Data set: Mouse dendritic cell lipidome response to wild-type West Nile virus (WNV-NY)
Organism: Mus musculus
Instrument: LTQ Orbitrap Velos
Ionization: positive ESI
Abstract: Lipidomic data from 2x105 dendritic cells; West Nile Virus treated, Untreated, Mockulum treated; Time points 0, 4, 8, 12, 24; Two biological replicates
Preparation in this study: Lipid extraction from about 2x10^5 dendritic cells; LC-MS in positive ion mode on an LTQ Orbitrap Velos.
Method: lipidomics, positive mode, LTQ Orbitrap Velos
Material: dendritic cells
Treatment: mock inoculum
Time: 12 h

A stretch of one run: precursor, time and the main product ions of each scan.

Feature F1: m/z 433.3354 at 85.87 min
#1 289.0830 = 999
#2 320.9408 = 935
#3 275.1506 = 923
#4 127.0932 = 767
#5 141.1342 = 673
#6 323.0213 = 580
#7 85.1091 = 545
#8 293.1848 = 388
#9 307.2264 = 279
#10 149.0682 = 220

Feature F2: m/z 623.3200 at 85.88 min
#1 623.3217 = 999
#2 434.1605 = 232
#3 117.0108 = 182
#4 417.1620 = 145
#5 435.1630 = 127
#6 433.1562 = 102
#7 272.2111 = 93
#8 361.0999 = 87
#9 511.1941 = 75
#10 429.0699 = 61

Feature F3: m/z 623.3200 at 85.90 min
#1 567.3306 = 999
#2 417.1581 = 857
#3 511.2437 = 330
#4 566.3599 = 247
#5 510.3460 = 214
#6 336.1818 = 132
#7 361.0938 = 127
#8 335.2394 = 119
#9 434.2552 = 113
#10 337.2024 = 111

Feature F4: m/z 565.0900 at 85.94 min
#1 509.2221 = 999
#2 371.1114 = 486
#3 335.2828 = 240
#4 309.3829 = 123
#5 547.5463 = 101
#6 548.3239 = 98
#7 271.2321 = 83
#8 453.0993 = 78
#9 279.2015 = 75
#10 215.1567 = 59

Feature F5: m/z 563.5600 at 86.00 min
#1 546.8283 = 999
#2 293.2191 = 707
#3 545.5090 = 513
#4 237.1792 = 431
#5 327.3661 = 315
#6 313.3805 = 246
#7 507.3935 = 217
#8 265.3246 = 199
#9 251.1781 = 153
#10 255.2956 = 140

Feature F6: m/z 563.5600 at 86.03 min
#1 282.2826 = 999
#2 293.1844 = 860
#3 546.7980 = 789
#4 545.4688 = 662
#5 327.3822 = 486
#6 237.1902 = 328
#7 507.4298 = 315
#8 313.3062 = 235
#9 367.2330 = 176
#10 251.1411 = 169

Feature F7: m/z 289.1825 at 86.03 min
#1 172.9729 = 999
#2 174.9158 = 955
#3 229.0359 = 239
#4 174.9717 = 147
#5 144.9414 = 138
#6 125.0002 = 131
#7 224.9659 = 127
#8 98.9854 = 121
#9 162.9761 = 119
#10 116.9100 = 109

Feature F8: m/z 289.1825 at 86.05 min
#1 271.2419 = 999
#2 229.0950 = 614
#3 231.0908 = 180
#4 257.2813 = 152
#5 272.0471 = 137
#6 243.1655 = 127
#7 185.1873 = 87
#8 161.0322 = 79
#9 285.8718 = 72
#10 227.2364 = 69

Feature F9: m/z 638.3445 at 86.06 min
#1 582.2502 = 999
#2 526.1876 = 245
#3 581.2474 = 144
#4 393.0894 = 96
#5 525.1837 = 94
#6 394.0927 = 72
#7 337.0253 = 32
#8 470.1241 = 26

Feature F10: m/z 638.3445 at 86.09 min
#1 582.2638 = 999
#2 581.2188 = 176
#3 621.3583 = 124
#4 583.1726 = 78
#5 620.7245 = 47
#6 526.1854 = 28

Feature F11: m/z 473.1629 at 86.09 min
#1 195.0375 = 999
#2 237.0844 = 417
#3 116.9686 = 183
#4 166.9885 = 59
#5 265.9936 = 57
#6 207.1105 = 53
#7 188.0887 = 51
#8 215.0013 = 51
#9 444.5002 = 50
#10 404.6725 = 47

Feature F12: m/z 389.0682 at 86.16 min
#1 371.1086 = 999
#2 372.2156 = 570
#3 329.3863 = 148
#4 137.1512 = 123
#5 301.2472 = 115
#6 279.3445 = 107
#7 333.2232 = 99
#8 331.3161 = 93
#9 332.2173 = 82
#10 353.3303 = 73

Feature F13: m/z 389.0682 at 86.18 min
#1 371.1813 = 999
#2 372.3323 = 527
#3 370.2232 = 124
#4 259.2149 = 104
#5 137.0950 = 78
#6 209.8319 = 69
#7 202.8582 = 67
#8 329.1040 = 67
#9 361.2890 = 65
#10 232.1371 = 64

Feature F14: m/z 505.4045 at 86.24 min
#1 488.3107 = 999
#2 487.4659 = 198
#3 255.2125 = 120
#4 447.8939 = 120
#5 393.2103 = 120
#6 445.2082 = 115
#7 469.3250 = 88
#8 281.2983 = 83
#9 478.4611 = 81
#10 431.2385 = 67

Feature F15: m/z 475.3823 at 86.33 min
#1 457.4669 = 999
#2 458.5524 = 851
#3 303.1615 = 716
#4 289.2428 = 657
#5 316.7441 = 407
#6 99.1375 = 369
#7 149.0538 = 294
#8 419.4041 = 294
#9 429.2531 = 276
#10 85.1151 = 274

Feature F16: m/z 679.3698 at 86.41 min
#1 662.5017 = 999
#2 661.4831 = 505
#3 619.7126 = 323
#4 365.3524 = 235
#5 285.1942 = 147
#6 475.4043 = 135
#7 623.5359 = 125
#8 549.4791 = 105
#9 541.9321 = 102
#10 643.4193 = 100

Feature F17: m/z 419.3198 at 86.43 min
#1 275.2331 = 999
#2 127.0834 = 689
#3 149.0072 = 412
#4 289.1643 = 409
#5 261.2215 = 402
#6 293.1443 = 349
#7 402.3274 = 239
#8 401.2905 = 222
#9 363.1368 = 151
#10 167.1068 = 141

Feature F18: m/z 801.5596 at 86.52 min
#1 219.1755 = 999
#2 184.0747 = 492
#3 431.0693 = 157
#4 93.1107 = 78
#5 566.4645 = 77
#6 195.0286 = 71
#7 320.9433 = 71
#8 774.3453 = 70
#9 199.0810 = 69
#10 169.8006 = 67

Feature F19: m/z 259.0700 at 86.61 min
#1 259.0670 = 999
#2 156.9615 = 72
#3 217.0194 = 70
#4 114.9142 = 45
#5 116.9689 = 17
#6 175.1133 = 15
#7 172.9580 = 13
#8 217.8393 = 12
#9 246.8472 = 11
#10 165.9999 = 11

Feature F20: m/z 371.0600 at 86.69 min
#1 195.0377 = 999
#2 116.9690 = 135
#3 329.0099 = 132
#4 310.9992 = 101
#5 268.9520 = 79
#6 371.0572 = 76
#7 353.0468 = 47
#8 159.0162 = 28
#9 118.9846 = 21
#10 161.0319 = 20

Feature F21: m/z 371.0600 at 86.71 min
#1 329.0236 = 999
#2 195.0674 = 221
#3 353.0827 = 202
#4 295.0130 = 112
#5 259.1328 = 105
#6 355.1622 = 81
#7 311.0540 = 75
#8 287.0158 = 31
#9 129.0128 = 30
#10 269.0175 = 30

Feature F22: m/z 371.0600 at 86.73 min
#1 328.9957 = 999
#2 194.9954 = 228
#3 353.0847 = 187
#4 311.0120 = 107
#5 295.0695 = 86
#6 355.1137 = 80
#7 259.2693 = 71
#8 268.9626 = 33
#9 128.9956 = 28
#10 203.1269 = 26

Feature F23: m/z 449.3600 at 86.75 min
#1 141.1463 = 999
#2 291.2090 = 925
#3 290.1317 = 847
#4 142.1005 = 810
#5 289.1785 = 556
#6 431.4246 = 527
#7 309.1977 = 423
#8 99.1384 = 366
#9 308.2126 = 351
#10 100.0978 = 307

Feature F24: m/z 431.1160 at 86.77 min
#1 98.9850 = 999
#2 208.9546 = 250
#3 316.9283 = 176
#4 210.9510 = 133
#5 361.0284 = 87
#6 413.0814 = 62
#7 237.0868 = 45
#8 375.1713 = 36
#9 311.2950 = 33
#10 195.0384 = 32

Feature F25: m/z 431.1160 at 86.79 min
#1 320.9710 = 999
#2 237.0727 = 945
#3 318.9897 = 636
#4 375.2479 = 333
#5 343.1431 = 205
#6 413.2731 = 196
#7 414.2529 = 145
#8 208.9561 = 99
#9 311.3669 = 96
#10 320.0841 = 90

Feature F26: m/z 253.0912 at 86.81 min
#1 192.9876 = 999
#2 235.1409 = 797
#3 210.9818 = 790
#4 194.8988 = 367
#5 151.0813 = 155
#6 197.2010 = 151
#7 217.0786 = 103
#8 175.0838 = 82
#9 221.1967 = 64
#10 221.8670 = 59

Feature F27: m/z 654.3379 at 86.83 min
#1 637.3531 = 999
#2 636.6202 = 178
#3 598.3585 = 52
#4 638.1508 = 37
#5 599.4937 = 34
#6 509.5329 = 33
#7 581.2926 = 27
#8 597.6787 = 22
#9 479.3033 = 20

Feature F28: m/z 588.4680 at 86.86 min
#1 571.4895 = 999
#2 528.0842 = 688
#3 570.2911 = 628
#4 370.1538 = 404
#5 386.2994 = 331
#6 142.1709 = 258
#7 332.2213 = 214
#8 517.4332 = 202
#9 529.3603 = 200
#10 461.3675 = 192

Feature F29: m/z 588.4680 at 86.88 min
#1 570.8300 = 999
#2 142.1552 = 754
#3 571.6017 = 517
#4 370.0782 = 386
#5 462.1115 = 192
#6 277.1238 = 176
#7 531.4931 = 157
#8 528.3118 = 145
#9 546.1155 = 138
#10 579.1601 = 123

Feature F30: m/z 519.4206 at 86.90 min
#1 502.4698 = 999
#2 501.5273 = 979
#3 459.2727 = 517
#4 267.2400 = 455
#5 503.3915 = 430
#6 283.2267 = 373
#7 281.2923 = 312
#8 461.4511 = 280
#9 269.2986 = 277
#10 221.0717 = 255

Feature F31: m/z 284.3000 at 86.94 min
#1 267.2819 = 999
#2 249.2686 = 545
#3 266.3059 = 370
#4 158.1801 = 112
#5 247.2722 = 93
#6 256.3234 = 65
#7 200.2550 = 45
#8 223.0627 = 34
#9 128.1500 = 33
#10 228.2665 = 29

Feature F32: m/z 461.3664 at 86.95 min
#1 289.1214 = 999
#2 303.1396 = 666
#3 141.0635 = 651
#4 155.0734 = 418
#5 321.2505 = 380
#6 307.2213 = 363
#7 149.0444 = 112
#8 443.5172 = 110
#9 113.1505 = 81
#10 441.2837 = 38

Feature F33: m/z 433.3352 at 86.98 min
#1 289.1718 = 999
#2 275.0888 = 896
#3 141.1248 = 708
#4 127.1581 = 512
#5 85.0852 = 441
#6 321.0107 = 408
#7 293.1904 = 299
#8 377.1573 = 293
#9 148.9817 = 240
#10 307.2532 = 231

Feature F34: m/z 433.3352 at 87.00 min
#1 289.0867 = 999
#2 275.1446 = 829
#3 141.1504 = 684
#4 127.0636 = 603
#5 85.0793 = 476
#6 293.1954 = 334
#7 320.9629 = 242
#8 322.9262 = 213
#9 307.1802 = 189
#10 149.0058 = 170

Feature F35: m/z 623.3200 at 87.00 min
#1 623.3215 = 999
#2 434.1600 = 205
#3 117.0108 = 148
#4 435.1630 = 119
#5 433.1561 = 119
#6 417.1624 = 107
#7 272.2119 = 77
#8 429.0685 = 70
#9 511.1949 = 65
#10 361.1016 = 56

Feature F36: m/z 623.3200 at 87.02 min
#1 567.2859 = 999
#2 417.1535 = 852
#3 511.1794 = 315
#4 566.2219 = 309
#5 510.1941 = 202
#6 361.1144 = 131
#7 337.1878 = 107
#8 272.1675 = 88
#9 336.1627 = 84
#10 434.1651 = 78

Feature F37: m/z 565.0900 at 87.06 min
#1 509.1771 = 999
#2 371.0488 = 631
#3 335.1325 = 171
#4 547.2219 = 161
#5 271.1384 = 130
#6 548.3999 = 126
#7 453.2063 = 79
#8 279.1203 = 68
#9 309.3089 = 62
#10 281.3136 = 61

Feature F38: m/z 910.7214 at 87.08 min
#1 828.7841 = 999
#2 595.4863 = 758
#3 892.9637 = 654
#4 837.7534 = 641
#5 609.7283 = 533
#6 851.2568 = 528
#7 823.0620 = 475
#8 817.7078 = 472
#9 649.7231 = 458
#10 664.9152 = 455

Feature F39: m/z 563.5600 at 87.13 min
#1 547.0275 = 999
#2 545.6014 = 788
#3 237.0638 = 745
#4 293.2410 = 542
#5 327.3002 = 521
#6 255.2564 = 452
#7 313.3335 = 421
#8 507.3815 = 295
#9 251.2271 = 290
#10 489.4764 = 237

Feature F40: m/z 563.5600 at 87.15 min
#1 282.2411 = 999
#2 546.6854 = 632
#3 293.2621 = 460
#4 237.2372 = 365
#5 255.2355 = 363
#6 545.5896 = 271
#7 507.5078 = 242
#8 313.2319 = 240
#9 327.3300 = 200
#10 283.0819 = 178

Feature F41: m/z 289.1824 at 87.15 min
#1 172.9729 = 999
#2 174.9158 = 733
#3 229.0353 = 201
#4 125.0010 = 194
#5 121.0297 = 191
#6 162.9749 = 179
#7 106.0868 = 174
#8 116.9095 = 160
#9 224.9684 = 134
#10 175.9308 = 108

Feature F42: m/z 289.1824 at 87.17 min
#1 229.0635 = 999
#2 271.1977 = 395
#3 272.2015 = 249
#4 180.1956 = 231
#5 253.1496 = 144
#6 203.2384 = 126
#7 177.1846 = 125
#8 137.0557 = 121
#9 190.0434 = 119
#10 187.1974 = 99

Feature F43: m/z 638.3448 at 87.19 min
#1 582.2504 = 999
#2 526.1876 = 297
#3 581.2469 = 135
#4 393.0900 = 97
#5 525.1851 = 85
#6 394.0925 = 75
#7 337.0272 = 30
#8 470.1245 = 21

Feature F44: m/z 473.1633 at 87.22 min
#1 195.0377 = 999
#2 237.0859 = 245
#3 116.9689 = 154
#4 304.8824 = 63
#5 230.2397 = 60
#6 118.9284 = 59
#7 283.9925 = 58
#8 455.2860 = 56

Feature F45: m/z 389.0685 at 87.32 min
#1 371.1642 = 999
#2 372.1412 = 394
#3 304.2227 = 175
#4 354.0692 = 151
#5 329.2653 = 143
#6 330.1606 = 128
#7 331.1802 = 88
#8 301.1901 = 65
#9 137.0979 = 64
#10 283.2683 = 61

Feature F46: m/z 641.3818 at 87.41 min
#1 623.5382 = 999
#2 195.0330 = 975
#3 624.3398 = 434
#4 283.3531 = 433
#5 581.3881 = 349
#6 585.3579 = 244
#7 605.0567 = 228
#8 511.4854 = 199
#9 455.2775 = 184
#10 540.3738 = 179

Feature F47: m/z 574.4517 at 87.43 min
#1 557.5770 = 999
#2 434.1407 = 832
#3 128.0723 = 703
#4 513.5914 = 616
#5 556.4946 = 550
#6 514.3964 = 519
#7 276.0916 = 474
#8 433.2103 = 463
#9 447.4861 = 338
#10 538.2925 = 326

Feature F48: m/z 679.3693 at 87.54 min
#1 662.6007 = 999
#2 661.6491 = 858
#3 620.8640 = 423
#4 509.4428 = 202
#5 605.5405 = 152
#6 334.2163 = 151
#7 644.4139 = 144
#8 471.4475 = 141
#9 645.5283 = 128
#10 503.5050 = 99

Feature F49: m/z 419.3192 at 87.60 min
#1 275.1323 = 999
#2 127.0277 = 728
#3 148.8941 = 394
#4 293.1725 = 381
#5 401.2937 = 367
#6 402.1426 = 232
#7 261.1287 = 137
#8 359.2402 = 129
#9 71.0756 = 119
#10 363.2032 = 108

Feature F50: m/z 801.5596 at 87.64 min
#1 219.1759 = 999
#2 184.0744 = 551
#3 431.0694 = 149
#4 101.0524 = 76
#5 522.6474 = 75
#6 759.5820 = 73
#7 272.1980 = 72
#8 601.9836 = 70
#9 229.8069 = 66
#10 263.3093 = 64

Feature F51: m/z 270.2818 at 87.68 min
#1 158.0852 = 999
#2 252.1688 = 229
#3 253.1404 = 151
#4 210.1844 = 116
#5 234.2022 = 34
#6 211.1057 = 26
#7 206.2220 = 25
#8 227.9905 = 22
#9 217.7915 = 21
#10 195.2239 = 20

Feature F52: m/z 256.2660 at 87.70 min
#1 239.1603 = 999
#2 220.2614 = 823
#3 190.8274 = 699
#4 179.9466 = 485
#5 154.1394 = 476
#6 178.2250 = 382
#7 185.0327 = 321
#8 177.1485 = 320
#9 196.0573 = 265
#10 200.0126 = 238

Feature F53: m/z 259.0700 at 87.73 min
#1 259.0667 = 999
#2 217.0193 = 95
#3 156.9615 = 49
#4 114.9143 = 43
#5 116.9689 = 19
#6 241.1605 = 10
#7 141.8483 = 10
#8 123.0621 = 9

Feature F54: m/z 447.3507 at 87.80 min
#1 289.1599 = 999
#2 141.0763 = 773
#3 307.1728 = 340
#4 85.1150 = 277
#5 99.0782 = 196
#6 149.0647 = 94
#7 167.0660 = 26

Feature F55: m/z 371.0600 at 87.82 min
#1 195.0376 = 999
#2 329.0097 = 140
#3 116.9689 = 137
#4 310.9991 = 107
#5 268.9519 = 83
#6 371.0572 = 82
#7 353.0467 = 47
#8 159.0162 = 30
#9 118.9846 = 24
#10 192.8992 = 20

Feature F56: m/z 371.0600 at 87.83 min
#1 329.0247 = 999
#2 194.9951 = 194
#3 353.0774 = 172
#4 294.9821 = 109
#5 355.0928 = 108
#6 259.1044 = 108
#7 311.0144 = 85
#8 129.0588 = 44
#9 147.0055 = 41
#10 268.8449 = 38

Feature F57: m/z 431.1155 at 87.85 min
#1 98.9849 = 999
#2 208.9547 = 228
#3 316.9290 = 185
#4 210.9518 = 134
#5 361.0287 = 69
#6 413.0785 = 69
#7 195.0379 = 52
#8 343.0155 = 45
#9 311.2947 = 40
#10 318.9287 = 37

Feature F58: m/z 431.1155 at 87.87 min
#1 320.9057 = 999
#2 237.0646 = 783
#3 318.9439 = 471
#4 375.3218 = 345
#5 343.0234 = 307
#6 413.3291 = 261
#7 320.0268 = 104
#8 209.0448 = 97
#9 371.2185 = 94
#10 383.1054 = 72

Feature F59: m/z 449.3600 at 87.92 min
#1 291.1136 = 999
#2 290.1205 = 926
#3 141.0965 = 839
#4 142.1152 = 751
#5 309.1811 = 544
#6 289.0787 = 431
#7 85.1188 = 380
#8 431.3962 = 360
#9 308.1727 = 348
#10 99.0605 = 291

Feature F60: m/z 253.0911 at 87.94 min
#1 193.0433 = 999
#2 211.0887 = 599
#3 235.1435 = 463
#4 217.2213 = 287
#5 195.0585 = 201
#6 175.0720 = 135
#7 197.2539 = 125
#8 235.9819 = 94
#9 150.9916 = 82
#10 207.1982 = 71

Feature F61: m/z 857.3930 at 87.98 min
#1 839.8422 = 999
#2 600.4255 = 530
#3 839.0233 = 519
#4 383.2471 = 438
#5 796.8248 = 364
#6 471.5208 = 323
#7 740.6360 = 313
#8 649.6227 = 304
#9 569.7590 = 294
#10 822.7474 = 281

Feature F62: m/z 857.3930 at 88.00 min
#1 839.2128 = 999
#2 559.3383 = 307
#3 219.2441 = 164
#4 840.1412 = 152
#5 203.2266 = 150
#6 195.0102 = 150
#7 798.2634 = 141
#8 369.3551 = 140
#9 251.0385 = 134
#10 769.6788 = 133

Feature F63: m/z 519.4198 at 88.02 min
#1 501.3356 = 999
#2 502.2613 = 493
#3 503.1123 = 430
#4 265.2061 = 167
#5 476.2797 = 158
#6 239.1992 = 156
#7 475.3159 = 144
#8 489.4354 = 139
#9 267.3020 = 135
#10 483.4333 = 133

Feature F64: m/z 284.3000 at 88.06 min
#1 267.2242 = 999
#2 284.2979 = 871
#3 249.2389 = 614
#4 266.1311 = 332
#5 248.1982 = 159
#6 158.0858 = 136
#7 256.2637 = 112
#8 247.3058 = 75
#9 151.0794 = 59
#10 170.1476 = 44

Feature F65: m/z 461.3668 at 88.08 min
#1 289.0579 = 999
#2 141.0443 = 848
#3 303.2365 = 730
#4 155.1130 = 579
#5 321.2048 = 445
#6 99.0422 = 415
#7 307.2115 = 332
#8 302.3781 = 153
#9 149.0541 = 139
#10 443.3896 = 123

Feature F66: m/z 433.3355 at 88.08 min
#1 149.0244 = 999
#2 98.9850 = 721
#3 244.9997 = 184
#4 377.0953 = 140
#5 147.1181 = 104
#6 210.9514 = 71
#7 208.9540 = 59
#8 377.7565 = 52
#9 321.0305 = 50
#10 316.6931 = 43

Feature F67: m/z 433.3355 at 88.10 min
#1 289.0508 = 999
#2 275.1135 = 923
#3 141.1364 = 675
#4 127.0593 = 631
#5 320.9302 = 413
#6 322.9026 = 365
#7 85.0951 = 350
#8 293.1836 = 230
#9 307.2626 = 215
#10 148.9525 = 176

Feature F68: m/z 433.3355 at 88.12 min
#1 275.0660 = 999
#2 289.0911 = 874
#3 141.0809 = 763
#4 127.0652 = 648
#5 320.9738 = 437
#6 293.1996 = 322
#7 307.2755 = 299
#8 322.9770 = 200
#9 99.0756 = 191
#10 415.3582 = 181

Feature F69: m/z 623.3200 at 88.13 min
#1 623.3214 = 999
#2 434.1600 = 199
#3 117.0109 = 198
#4 435.1638 = 123
#5 433.1565 = 109
#6 417.1631 = 75
#7 429.0654 = 71
#8 511.1947 = 68
#9 361.0988 = 53
#10 272.2104 = 50

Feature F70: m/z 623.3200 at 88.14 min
#1 567.2762 = 999
#2 417.1267 = 789
#3 511.2034 = 342
#4 566.3758 = 297
#5 510.2356 = 158
#6 336.1208 = 118
#7 361.1289 = 113
#8 429.1099 = 100
#9 605.5912 = 99
#10 337.2072 = 94

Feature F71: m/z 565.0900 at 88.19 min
#1 509.2126 = 999
#2 371.0713 = 293
#3 547.6322 = 166
#4 309.2730 = 136
#5 335.2139 = 101
#6 271.1248 = 96
#7 453.0749 = 76
#8 548.4635 = 74
#9 279.0682 = 72
#10 215.2284 = 50

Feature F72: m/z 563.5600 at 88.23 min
#1 282.2490 = 999
#2 237.2473 = 723
#3 546.4052 = 528
#4 545.5458 = 468
#5 547.0375 = 459
#6 293.1045 = 426
#7 265.2397 = 334
#8 313.3478 = 326
#9 327.4009 = 321
#10 507.4806 = 307

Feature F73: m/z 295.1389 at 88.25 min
#1 277.2027 = 999
#2 235.1128 = 414
#3 263.1838 = 265
#4 278.2022 = 260
#5 253.2384 = 195
#6 267.3317 = 143
#7 249.1082 = 136
#8 237.1597 = 125
#9 259.2114 = 97
#10 167.1152 = 93

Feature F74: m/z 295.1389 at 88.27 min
#1 277.1919 = 999
#2 235.0299 = 285
#3 253.0093 = 259
#4 236.9227 = 153
#5 263.2173 = 132
#6 259.1454 = 107
#7 239.0936 = 93
#8 123.0481 = 90
#9 231.1767 = 77
#10 203.1469 = 76

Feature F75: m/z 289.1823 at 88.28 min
#1 172.9729 = 999
#2 174.9156 = 795
#3 224.9690 = 185
#4 106.0873 = 148
#5 125.0000 = 147
#6 162.9750 = 147
#7 229.0354 = 134
#8 116.9097 = 134
#9 175.9327 = 110
#10 144.9416 = 106

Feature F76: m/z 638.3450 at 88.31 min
#1 582.2500 = 999
#2 526.1869 = 252
#3 581.2463 = 138
#4 393.0895 = 84
#5 394.0928 = 78
#6 525.1838 = 77
#7 337.0246 = 48
#8 470.1242 = 28

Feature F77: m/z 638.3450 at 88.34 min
#1 582.2603 = 999
#2 621.2752 = 127
#3 581.2764 = 126
#4 583.3671 = 40
#5 526.2640 = 35
#6 525.3584 = 25
#7 620.0508 = 23

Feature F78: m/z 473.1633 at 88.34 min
#1 195.0376 = 999
#2 237.0842 = 376
#3 116.9690 = 289
#4 273.1559 = 67
#5 223.2558 = 66
#6 319.0559 = 65

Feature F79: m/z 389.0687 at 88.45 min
#1 371.2669 = 999
#2 372.2392 = 577
#3 279.2818 = 183
#4 304.3035 = 179
#5 329.0284 = 175
#6 276.9359 = 122
#7 275.0731 = 116
#8 179.1395 = 91
#9 209.0938 = 85
#10 136.9966 = 84

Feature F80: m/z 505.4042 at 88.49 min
#1 488.2115 = 999
#2 487.5695 = 336
#3 445.3116 = 195
#4 227.1767 = 117
#5 489.1415 = 116
#6 431.2321 = 114
#7 267.1586 = 95
#8 448.2627 = 92
#9 311.0981 = 86
#10 253.1356 = 76

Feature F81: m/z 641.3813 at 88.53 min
#1 624.3843 = 999
#2 195.0903 = 874
#3 623.6594 = 860
#4 267.2714 = 395
#5 631.9824 = 349
#6 622.6049 = 298
#7 583.5507 = 283
#8 340.3499 = 271
#9 606.3192 = 245
#10 582.2572 = 193

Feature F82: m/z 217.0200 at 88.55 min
#1 199.1402 = 999
#2 173.1642 = 674
#3 185.1718 = 529
#4 155.0908 = 491
#5 147.1611 = 254
#6 175.0732 = 217
#7 199.9420 = 199
#8 158.0077 = 168
#9 161.1331 = 157
#10 119.1431 = 151

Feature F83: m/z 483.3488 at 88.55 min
#1 483.3477 = 999
#2 329.1755 = 61
#3 343.1910 = 52
#4 171.0034 = 25
#5 441.0338 = 21
#6 322.6688 = 20
#7 412.7013 = 19
#8 94.9786 = 18
#9 97.1024 = 18
#10 420.3730 = 18

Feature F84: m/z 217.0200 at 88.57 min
#1 199.2183 = 999
#2 173.1967 = 604
#3 155.0494 = 469
#4 185.1682 = 394
#5 97.1095 = 234
#6 157.9992 = 233
#7 147.1325 = 145
#8 118.9244 = 133
#9 202.0986 = 124
#10 175.1606 = 103

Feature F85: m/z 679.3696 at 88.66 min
#1 661.5582 = 999
#2 662.5585 = 612
#3 643.4547 = 325
#4 461.3692 = 245
#5 257.2743 = 242
#6 483.5873 = 227
#7 619.3746 = 225
#8 495.3661 = 224
#9 637.5104 = 223
#10 623.9343 = 219

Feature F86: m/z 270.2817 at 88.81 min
#1 158.1321 = 999
#2 252.1169 = 120
#3 253.2137 = 93
#4 71.1022 = 42
#5 195.1570 = 31
#6 210.1501 = 29
#7 163.0890 = 24
#8 238.1272 = 23
#9 209.1129 = 23
#10 124.0151 = 20

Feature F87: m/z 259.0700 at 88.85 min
#1 259.0670 = 999
#2 217.0195 = 109
#3 156.9615 = 83
#4 114.9146 = 50
#5 116.9691 = 17
#6 175.1127 = 16
#7 172.9558 = 13
#8 97.0903 = 8
#9 204.9071 = 8
#10 95.1088 = 8

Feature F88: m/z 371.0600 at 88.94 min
#1 195.0377 = 999
#2 116.9690 = 139
#3 329.0099 = 133
#4 310.9992 = 104
#5 268.9521 = 79
#6 371.0574 = 78
#7 353.0469 = 46
#8 159.0164 = 31
#9 118.9847 = 23
#10 192.8993 = 20

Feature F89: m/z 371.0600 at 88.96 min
#1 329.0058 = 999
#2 194.9855 = 219
#3 353.0651 = 180
#4 259.1384 = 141
#5 294.9800 = 117
#6 355.0717 = 112
#7 310.9329 = 83
#8 241.0545 = 40
#9 147.1098 = 39
#10 128.9984 = 37

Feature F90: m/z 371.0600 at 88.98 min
#1 329.0063 = 999
#2 194.9980 = 211
#3 353.0698 = 169
#4 259.1920 = 124
#5 294.9904 = 112
#6 310.9676 = 101
#7 355.0876 = 88
#8 268.9001 = 42
#9 129.0160 = 37
#10 203.0162 = 29

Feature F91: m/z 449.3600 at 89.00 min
#1 141.0629 = 999
#2 291.1298 = 945
#3 290.1934 = 791
#4 142.0680 = 762
#5 85.0880 = 404
#6 289.1712 = 393
#7 309.3045 = 294
#8 308.3586 = 283
#9 431.0851 = 266
#10 431.9699 = 174

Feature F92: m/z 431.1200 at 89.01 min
#1 98.9849 = 999
#2 208.9546 = 351
#3 210.9514 = 215
#4 316.9259 = 101
#5 320.9204 = 95
#6 413.0793 = 85
#7 361.0255 = 72
#8 375.1729 = 57
#9 318.9254 = 37
#10 311.2930 = 33

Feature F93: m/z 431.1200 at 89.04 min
#1 237.0710 = 999
#2 320.9217 = 696
#3 413.2188 = 449
#4 375.1269 = 349
#5 318.9588 = 251
#6 343.0715 = 146
#7 311.3428 = 110
#8 210.9738 = 68
#9 414.2866 = 65
#10 371.2990 = 62

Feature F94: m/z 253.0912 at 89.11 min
#1 193.0069 = 999
#2 235.2208 = 518
#3 210.9973 = 515
#4 195.0315 = 221
#5 221.2525 = 146
#6 217.2325 = 145
#7 236.1490 = 104
#8 168.9948 = 80
#9 179.1298 = 66
#10 151.1020 = 64

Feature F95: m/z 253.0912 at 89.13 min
#1 193.0394 = 999
#2 235.2233 = 856
#3 211.0717 = 819
#4 195.0632 = 278
#5 150.9911 = 166
#6 197.1972 = 153
#7 179.1568 = 138
#8 221.1165 = 101
#9 175.0737 = 92
#10 217.1667 = 88

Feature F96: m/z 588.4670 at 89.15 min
#1 570.5623 = 999
#2 571.5789 = 818
#3 530.3602 = 539
#4 370.3575 = 477
#5 387.3306 = 279
#6 433.9372 = 261
#7 152.0900 = 260
#8 528.2378 = 259
#9 395.2059 = 247
#10 309.3027 = 236

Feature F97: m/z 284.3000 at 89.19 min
#1 267.1964 = 999
#2 249.2685 = 483
#3 266.1583 = 286
#4 256.2438 = 119
#5 158.0501 = 79
#6 248.1938 = 71
#7 228.2459 = 49
#8 88.0449 = 44
#9 152.1908 = 43
#10 247.2653 = 38

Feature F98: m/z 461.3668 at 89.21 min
#1 289.1725 = 999
#2 303.2178 = 990
#3 141.1378 = 762
#4 155.1531 = 574
#5 99.0852 = 435
#6 307.1607 = 387
#7 85.1051 = 364
#8 321.2143 = 339
#9 443.4447 = 166
#10 149.0086 = 126

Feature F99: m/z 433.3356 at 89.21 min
#1 149.0244 = 999
#2 98.9850 = 414
#3 244.9983 = 175
#4 377.0934 = 131
#5 147.1179 = 102
#6 265.7605 = 45
#7 160.0170 = 45
#8 114.0809 = 43
#9 113.0436 = 40
#10 224.1434 = 38

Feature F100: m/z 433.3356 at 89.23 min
#1 289.1970 = 999
#2 141.0808 = 756
#3 275.2357 = 705
#4 320.9616 = 425
#5 148.9751 = 362
#6 85.0741 = 355
#7 293.1682 = 293
#8 322.9185 = 270
#9 415.2942 = 160
#10 307.1331 = 158

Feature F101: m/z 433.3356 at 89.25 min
#1 289.1284 = 999
#2 321.0175 = 826
#3 275.2563 = 809
#4 141.1241 = 615
#5 127.1180 = 599
#6 85.1040 = 500
#7 322.9375 = 495
#8 293.2250 = 288
#9 307.3224 = 208
#10 99.1142 = 201

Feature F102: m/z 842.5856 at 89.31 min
#1 783.4237 = 999
#2 824.9512 = 810
#3 601.7493 = 725
#4 807.4709 = 636
#5 825.6969 = 591
#6 823.7507 = 522
#7 568.6569 = 439
#8 625.5134 = 418
#9 573.4636 = 417
#10 560.1738 = 389

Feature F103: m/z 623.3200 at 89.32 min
#1 623.3214 = 999
#2 434.1610 = 176
#3 117.0108 = 168
#4 435.1614 = 126
#5 511.1932 = 89
#6 433.1570 = 88
#7 417.1611 = 78
#8 272.2111 = 75
#9 273.2134 = 60
#10 429.0669 = 59

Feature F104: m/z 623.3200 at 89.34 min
#1 567.2309 = 999
#2 417.1661 = 911
#3 511.2798 = 325
#4 566.3169 = 287
#5 510.2161 = 197
#6 361.0965 = 165
#7 429.1421 = 123
#8 336.2837 = 105
#9 271.2559 = 103
#10 435.2639 = 97

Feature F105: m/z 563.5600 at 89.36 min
#1 282.3091 = 999
#2 545.5026 = 666
#3 293.1713 = 645
#4 547.1437 = 604
#5 313.3274 = 429
#6 237.1668 = 420
#7 327.3016 = 395
#8 507.4340 = 395
#9 546.5396 = 390
#10 255.2649 = 305

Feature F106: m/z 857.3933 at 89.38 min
#1 601.7019 = 999
#2 839.7250 = 931
#3 797.6763 = 760
#4 838.7197 = 663
#5 798.7512 = 442
#6 840.5767 = 313
#7 267.2468 = 304
#8 195.1705 = 280
#9 490.1581 = 274
#10 773.1130 = 270

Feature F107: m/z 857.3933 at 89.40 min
#1 839.3740 = 999
#2 572.8303 = 478
#3 799.5105 = 453
#4 656.7529 = 429
#5 483.2685 = 411
#6 795.2905 = 407
#7 840.1093 = 360
#8 801.7039 = 353
#9 545.3480 = 333
#10 827.7056 = 333

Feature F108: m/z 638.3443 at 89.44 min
#1 582.2502 = 999
#2 526.1868 = 277
#3 581.2474 = 124
#4 393.0900 = 89
#5 525.1849 = 74
#6 394.0930 = 63
#7 337.0250 = 36
#8 470.1265 = 26

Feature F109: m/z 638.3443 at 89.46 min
#1 582.2930 = 999
#2 581.2746 = 165
#3 621.4125 = 114
#4 583.3591 = 62
#5 526.3328 = 49
#6 620.6709 = 29

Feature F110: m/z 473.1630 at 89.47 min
#1 195.0376 = 999
#2 237.0852 = 484
#3 116.9687 = 190
#4 109.0642 = 69
#5 336.2932 = 66
#6 315.3703 = 64
#7 197.9811 = 63
#8 128.1190 = 54

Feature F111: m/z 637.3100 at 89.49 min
#1 581.2474 = 999
#2 637.3096 = 332
#3 525.1838 = 190
#4 393.0890 = 69

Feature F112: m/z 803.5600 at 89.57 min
#1 220.1716 = 999
#2 219.0899 = 997
#3 786.3772 = 919
#4 785.1100 = 384
#5 730.4694 = 172
#6 768.3748 = 162
#7 709.2958 = 136
#8 221.1951 = 122
#9 654.0089 = 117
#10 644.6500 = 103

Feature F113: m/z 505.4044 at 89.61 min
#1 488.3251 = 999
#2 487.4878 = 341
#3 478.4508 = 80
#4 253.2578 = 72
#5 349.4181 = 62
#6 470.8462 = 53
#7 357.3334 = 53
#8 489.3937 = 52
#9 279.3410 = 51
#10 345.1653 = 51

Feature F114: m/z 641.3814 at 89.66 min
#1 624.4201 = 999
#2 195.0620 = 789
#3 623.4594 = 569
#4 267.2784 = 266
#5 497.5757 = 209
#6 435.2051 = 196
#7 499.3983 = 174
#8 527.8316 = 152
#9 283.2624 = 140
#10 581.3665 = 139

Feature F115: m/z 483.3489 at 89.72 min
#1 465.4240 = 999
#2 466.4354 = 448
#3 423.3841 = 401
#4 329.3076 = 376
#5 425.2396 = 137
#6 227.1216 = 110
#7 343.2660 = 93
#8 195.1130 = 81
#9 212.9556 = 78
#10 295.1707 = 67

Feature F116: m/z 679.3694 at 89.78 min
#1 662.5117 = 999
#2 661.5529 = 972
#3 619.6196 = 295
#4 574.9301 = 143
#5 591.1812 = 120
#6 507.5524 = 113
#7 652.6880 = 107
#8 211.1690 = 106
#9 651.1985 = 100
#10 483.6633 = 94

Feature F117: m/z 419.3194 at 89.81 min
#1 275.1136 = 999
#2 401.3655 = 379
#3 85.1085 = 305
#4 261.1759 = 287
#5 293.1983 = 283
#6 289.2303 = 198
#7 149.0682 = 184
#8 359.1940 = 124
#9 141.1158 = 90
#10 247.1480 = 80

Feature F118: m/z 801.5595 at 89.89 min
#1 219.1757 = 999
#2 184.0746 = 564
#3 431.0666 = 87
#4 518.7534 = 68
#5 592.2706 = 65
#6 545.1745 = 62
#7 325.6740 = 61
#8 315.7196 = 61
#9 486.9694 = 61
#10 502.4987 = 60
